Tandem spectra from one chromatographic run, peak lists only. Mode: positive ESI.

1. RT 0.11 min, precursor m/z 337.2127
59.0630 100
337.2118 65
279.0919 6

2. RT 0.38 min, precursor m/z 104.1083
104.1051 100
60.0821 64
58.0666 48
59.0744 4

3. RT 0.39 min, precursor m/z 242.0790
188.8231 100
114.8932 79
112.8987 79
183.0011 58
242.0777 46
165.9639 41
186.8257 28
181.9490 19
165.9887 16
142.1607 13
167.9646 7

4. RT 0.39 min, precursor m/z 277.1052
112.8955 100
277.1029 81
136.9399 6

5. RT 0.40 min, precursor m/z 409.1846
310.8472 100
409.1823 68
114.8928 48
212.8687 30
112.8954 26
136.9393 14
308.8484 13
234.9178 8
210.8726 7
138.9376 5
236.9147 4

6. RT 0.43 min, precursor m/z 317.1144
136.9398 100
218.9430 45
234.9167 22
317.1142 16

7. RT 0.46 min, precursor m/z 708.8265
708.8289 100
610.8480 96
512.8727 65
332.8951 44
234.9171 37
316.9209 36
414.8987 21
136.9382 13
218.9421 13
528.8477 7
648.6802 5
512.8201 4

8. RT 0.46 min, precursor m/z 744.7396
358.1576 100
548.7795 64
744.7326 59
292.8709 57
490.8594 55
646.7562 49
368.8568 46
646.7975 44
332.8892 42
564.7478 41
684.6768 39
392.9177 39
572.8235 38
234.9138 37
112.8987 34
488.8334 31
392.8983 31
316.9254 30
318.9141 28
450.8086 28
646.8771 27
294.8698 27
603.5582 26
466.7693 23
176.8755 21
308.8456 21
286.8070 21
684.7883 21

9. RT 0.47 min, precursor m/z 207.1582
73.0657 100
149.0592 79
131.1087 60
121.0298 53
189.0903 23
59.0498 16
119.0912 13
166.0895 12
133.1097 11
189.1232 10
150.0296 9
120.0868 5
117.0896 5
89.0608 4

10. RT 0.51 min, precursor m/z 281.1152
151.0278 100
150.0260 77
281.1162 76
149.0243 59
207.0890 16
206.0909 7
114.8903 6
119.0491 5
135.0835 5
136.9755 4

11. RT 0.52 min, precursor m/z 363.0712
136.9397 100
303.0489 26
363.0710 14
251.0480 8
281.1237 6
265.1155 6
280.9431 5
346.1945 5
318.9543 4

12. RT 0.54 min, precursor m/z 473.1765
473.1775 100
59.0635 74
415.2158 5
343.1125 5
390.9637 4
283.0972 4
112.8966 4
269.0716 4
343.1470 4
153.0325 3

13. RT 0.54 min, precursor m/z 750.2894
364.1176 100
425.1345 28
750.2888 25

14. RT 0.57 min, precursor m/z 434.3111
434.3122 100
417.2167 14
59.0635 13
119.0863 3
120.0895 2
376.2582 2
135.0799 1
136.0840 1
121.0935 1
283.1426 1

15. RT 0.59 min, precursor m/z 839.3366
453.1663 100
425.1352 27
839.3376 20
464.3665 16
463.3629 14

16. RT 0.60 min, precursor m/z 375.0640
375.0690 100
256.9695 96
326.2021 57
96.9210 39
292.1907 27
232.9742 24
83.0849 22
88.1139 15
149.0545 10

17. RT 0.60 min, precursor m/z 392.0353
376.2592 100
375.2474 56
149.0245 34
150.0234 13
308.2124 4

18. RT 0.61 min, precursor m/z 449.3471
449.3485 100
74.0983 14
376.2607 12
432.2177 1
133.0686 1
367.1640 1
351.0953 1
297.1389 1
298.1372 1

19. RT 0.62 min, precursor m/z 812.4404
398.2398 100
426.1390 42
425.1358 38
812.4473 33
414.2173 4

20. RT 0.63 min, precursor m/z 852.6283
477.3780 100
852.6351 14
438.1951 14
437.1933 14

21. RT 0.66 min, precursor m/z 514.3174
514.3127 100
416.2130 28
414.2074 17
415.2098 13
100.1132 10
119.0843 6
139.1236 5
454.1617 4
452.1599 3
279.1526 2
281.1340 1
135.0791 1

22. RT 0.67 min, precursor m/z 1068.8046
318.3003 100
693.5492 67
1068.8115 26

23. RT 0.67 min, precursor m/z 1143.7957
768.5364 100
393.2849 91
376.2595 52
751.5121 28
1143.7892 27

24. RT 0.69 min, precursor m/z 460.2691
460.2677 100
415.2075 51
119.0850 27
348.2852 13
135.0797 7
281.1379 5
321.2731 4
140.1417 3
209.1489 3

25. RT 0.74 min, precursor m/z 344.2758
344.2800 100
327.0769 88
327.1676 14
327.0072 12
85.0297 9
98.9847 6
251.0030 5
174.9917 5
285.2038 4
215.0252 4
309.2364 4
241.2341 4

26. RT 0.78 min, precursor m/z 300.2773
300.2776 100
58.0678 17
140.1429 16
235.1660 7
209.1507 6
263.7332 6
265.2154 3
275.1970 3
283.2244 2
261.1822 2
283.1443 2
283.1768 1
123.1202 1
171.1239 1

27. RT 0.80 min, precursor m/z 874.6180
460.4116 100
874.6186 58
689.6447 14

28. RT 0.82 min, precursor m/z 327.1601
205.0838 100
327.1615 96
149.0583 33
177.0538 24
98.9848 23
215.0248 20
121.0281 20
309.1484 16
152.0614 13
153.0671 11
251.0002 9
309.1826 8
291.2054 7
251.0460 7
177.0901 7
175.0014 6
174.9875 6
281.1173 5
309.3055 5
59.0622 4
253.0875 4

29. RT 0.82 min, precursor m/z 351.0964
351.0963 100
334.2593 75
333.2533 16
333.2680 5
309.1880 4
292.1901 4
59.0629 3
203.1405 3
333.1942 3

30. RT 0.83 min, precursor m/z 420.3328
195.1222 100
191.1812 40
135.1177 34
88.1152 28
385.2880 18
133.0856 18
151.0959 18
153.1255 10
107.0876 9
253.2158 8
177.1097 8
93.0705 8
121.1057 7
209.1866 7
95.0868 6
403.3152 6
149.1357 6
89.0617 6
297.2410 5
109.0995 4

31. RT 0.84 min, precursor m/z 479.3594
479.3588 100
88.1138 13
392.2589 6
359.1851 2
300.2771 2
200.1980 1
397.1595 1
102.1304 1
231.2567 1
392.2257 1

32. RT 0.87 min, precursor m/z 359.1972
342.0968 100
286.2462 30
301.1394 27
341.2023 23
88.1127 15
59.0637 12
257.9607 11
341.2209 11
342.2700 11
341.1479 11
299.1603 10
324.2513 10
246.2250 9
323.2536 9
299.1969 9
285.2419 9
257.1577 8
342.2282 8
201.0922 8
163.0766 7
302.2957 6
281.2657 6
255.9826 5
302.2773 5
342.1812 5
342.2204 5
341.2732 5
341.3038 5

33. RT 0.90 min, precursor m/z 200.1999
98.9750 100
200.2005 82
140.0005 16
159.0325 12
158.9968 9
60.0490 5
54.9876 5
71.9523 5

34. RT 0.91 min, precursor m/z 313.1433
149.0217 100
91.0549 88
313.1458 70
205.0866 25
149.0597 12
296.2427 7
239.0680 6
121.0282 5
229.1588 5
295.2357 5

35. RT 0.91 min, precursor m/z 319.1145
319.1140 100
257.2654 64
256.2665 29
301.2956 9
132.1036 7
214.9571 6
70.0686 6
275.2618 4
151.1237 4
231.2569 4
301.2150 3
102.0944 3
88.1148 3
133.0653 3
89.0796 3
88.0765 3

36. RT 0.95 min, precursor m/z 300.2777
300.2769 100
140.1430 19
58.0676 16
283.1693 6
263.7332 5
209.1540 5
265.2163 5
283.2592 4
275.1989 4
235.1735 4
235.1591 3
282.3190 3
134.0737 3
240.0124 2
261.1774 2
233.1673 2
130.9396 2
265.1739 2
55.0569 2
283.2141 2
123.1177 1
186.9998 1
135.0814 1
283.2346 1
265.2463 1
264.2342 1
259.1646 1
209.1436 1

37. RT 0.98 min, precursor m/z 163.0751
105.0339 100
163.0770 87
77.0405 60
107.0554 14
135.0836 10
91.0564 9
51.0249 9
107.0472 9
79.0581 6
102.9785 5

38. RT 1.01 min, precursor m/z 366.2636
88.1136 100
366.2650 43
279.0956 5

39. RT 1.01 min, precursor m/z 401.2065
401.2098 100
88.1121 34
59.0635 29
89.1148 11
196.9401 4
319.1116 4
341.0088 2
296.9528 2

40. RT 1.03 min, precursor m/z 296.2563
149.0228 100
279.1586 23
296.2551 22
205.0856 18

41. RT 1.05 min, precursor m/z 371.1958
371.1927 100
59.0630 90
268.2648 67
234.1898 7
129.0539 4
354.3698 4
275.2825 4

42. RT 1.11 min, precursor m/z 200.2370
98.9761 100
200.2374 69
140.0011 22
158.9964 12
159.0335 10
54.9884 7

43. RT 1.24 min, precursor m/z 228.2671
228.2696 100
60.0478 31
175.1497 16
126.0930 13
55.0606 13
121.0924 13
211.1204 13
69.0728 12
71.0878 11
84.0788 11
149.0558 11
105.0283 9
91.0532 8
95.0828 6
149.0639 5
67.0583 5
211.1347 4
127.0864 3

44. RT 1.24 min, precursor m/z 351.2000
351.2003 100
209.1184 4
333.2665 2
254.8973 2
149.0610 2
59.0653 1
121.0202 1

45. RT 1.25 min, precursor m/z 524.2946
339.2901 100
481.2357 19
506.2943 11
361.2776 5

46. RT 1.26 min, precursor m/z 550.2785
272.2574 100
550.2715 56
533.2646 36
533.2386 27
119.0861 21
409.2759 20
533.2927 16
265.1084 12
507.2319 10
507.2562 6
212.2337 6
399.1932 5
365.2951 5

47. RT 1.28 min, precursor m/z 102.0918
60.0470 100
102.0928 98
60.0842 32
57.0730 4

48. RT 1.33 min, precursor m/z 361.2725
361.2677 100
163.0748 27
344.1551 17
257.0030 16
301.1383 16
240.9863 14
164.0761 11
302.1308 8
106.0332 5
91.0591 4
302.1513 4
301.1272 4
278.9533 3
122.0269 3
121.1040 3
119.0839 3
164.0947 3
149.0980 3
59.0665 2

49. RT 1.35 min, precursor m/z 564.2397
564.2454 100
503.1856 30
413.1936 20
547.2678 11
279.1234 8
547.3448 7
547.3209 6
133.0665 6
521.2000 6
286.1730 3
268.2625 3
119.0857 3
285.2306 2
133.0849 2
367.2023 2
179.9764 2
285.1729 1

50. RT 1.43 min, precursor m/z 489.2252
489.2238 100
105.0702 27
392.3444 26
369.1718 24
429.2385 10
119.0505 9
392.3582 7
391.3353 5
263.0814 5
471.3225 4
471.3777 4
59.0633 3
409.3593 3
247.1024 2
211.0631 2
195.1173 2
402.3430 2
341.1265 2
127.0960 2
211.1010 1

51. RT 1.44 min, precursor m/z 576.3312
576.3298 100
496.4217 49
435.2502 17
479.3895 17
88.1133 16
518.3229 11
298.3006 11
459.2510 10
280.1613 9
455.1869 9
533.2491 8
559.3928 7
533.2075 7
298.2704 6
280.2563 6
313.2758 5
281.1689 5
516.2370 5
413.2925 5
149.0234 5
146.9807 5
479.4154 4
150.0271 4
487.2326 4
120.9682 3
206.0933 3
205.0773 3
455.2002 3

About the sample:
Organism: Mus musculus
Study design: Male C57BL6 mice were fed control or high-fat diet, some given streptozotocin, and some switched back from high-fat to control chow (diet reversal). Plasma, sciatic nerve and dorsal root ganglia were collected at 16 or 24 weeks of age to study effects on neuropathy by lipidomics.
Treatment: high-fat diet plus streptozotocin
Time: 16 weeks of age
Material: dorsal root ganglia
Strain: C57BL/6
Data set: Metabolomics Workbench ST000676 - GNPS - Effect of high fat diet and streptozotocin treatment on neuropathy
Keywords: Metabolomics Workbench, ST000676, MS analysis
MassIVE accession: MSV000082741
